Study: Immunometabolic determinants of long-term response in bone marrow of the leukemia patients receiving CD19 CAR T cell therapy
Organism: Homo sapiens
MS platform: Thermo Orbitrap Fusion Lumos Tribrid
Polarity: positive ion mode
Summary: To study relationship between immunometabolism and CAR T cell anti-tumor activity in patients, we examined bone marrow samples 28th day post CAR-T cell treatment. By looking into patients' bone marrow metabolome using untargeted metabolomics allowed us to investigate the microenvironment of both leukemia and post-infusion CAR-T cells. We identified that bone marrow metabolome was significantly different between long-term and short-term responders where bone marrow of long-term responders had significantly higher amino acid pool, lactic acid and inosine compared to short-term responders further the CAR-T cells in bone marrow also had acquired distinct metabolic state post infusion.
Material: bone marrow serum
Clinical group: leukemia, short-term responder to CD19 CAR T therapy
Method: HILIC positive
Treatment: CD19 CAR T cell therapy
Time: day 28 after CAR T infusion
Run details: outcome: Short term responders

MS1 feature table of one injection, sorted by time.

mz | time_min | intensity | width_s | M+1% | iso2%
88.0756 | 6.73 | 4.2e5 | 3 | - | -
131.0897 | 6.73 | 2.9e5 | 6 | - | -
308.2798 | 6.73 | 2.3e5 | 41 | - | -
381.1056 | 6.74 | 1.3e6 | 3 | 21 | -
118.1224 | 6.74 | 6.2e5 | 6 | - | -
240.1020 | 6.74 | 6.2e5 | 3 | 17 | -
308.0894 | 6.74 | 6.1e5 | 4 | 21 | -
397.0796 | 6.74 | 4.6e5 | 3 | 27 | -
330.0714 | 6.74 | 2.7e5 | 3 | - | -
158.0124 | 6.74 | 2.4e5 | 7 | - | -
403.0876 | 6.74 | 2.2e5 | 3 | - | -
269.0809 | 6.74 | 1.8e5 | 3 | - | -
102.0913 | 6.74 | 1.7e5 | 12 | - | -
359.1244 | 6.75 | 3.5e5 | 7 | 21 | -
152.0706 | 6.75 | 2.6e5 | 9 | - | -
192.1231 | 6.75 | 2.4e5 | 9 | - | -
229.0038 | 6.75 | 1.8e5 | 9 | - | -
223.1078 | 6.76 | 1.9e6 | 4 | 11 | -
179.0048 | 6.76 | 1.4e6 | 4 | - | -
148.0968 | 6.76 | 1.2e6 | 4 | 10 | -
252.0197 | 6.76 | 6.1e5 | 39 | - | -
228.1960 | 6.76 | 2.6e5 | 7 | - | -
79.0416 | 6.76 | 2.1e5 | 5 | - | -
89.0345 | 6.77 | 1.6e6 | 2 | - | -
72.0807 | 6.77 | 1.3e6 | 2 | - | -
176.0658 | 6.77 | 8.7e5 | 6 | 9 | -
88.0756 | 6.77 | 5.3e5 | 2 | - | -
231.0841 | 6.77 | 3.8e5 | 4 | - | -
91.0502 | 6.77 | 2.6e5 | 6 | - | -
242.1000 | 6.77 | 2.6e5 | 3 | - | -
80.9478 | 6.77 | 2.3e5 | 13 | - | -
98.0713 | 6.77 | 2.3e5 | 11 | - | -
226.1802 | 6.77 | 2.0e5 | 7 | - | -
319.1162 | 6.77 | 1.8e5 | 4 | - | -
174.1237 | 6.77 | 1.7e5 | 6 | - | -
87.0997 | 6.78 | 2.0e6 | 3 | - | -
218.0925 | 6.78 | 6.4e5 | 6 | 12 | -
301.0613 | 6.78 | 4.8e5 | 5 | - | -
228.0198 | 6.78 | 4.6e5 | 7 | - | -
203.0815 | 6.78 | 4.6e5 | 6 | - | -
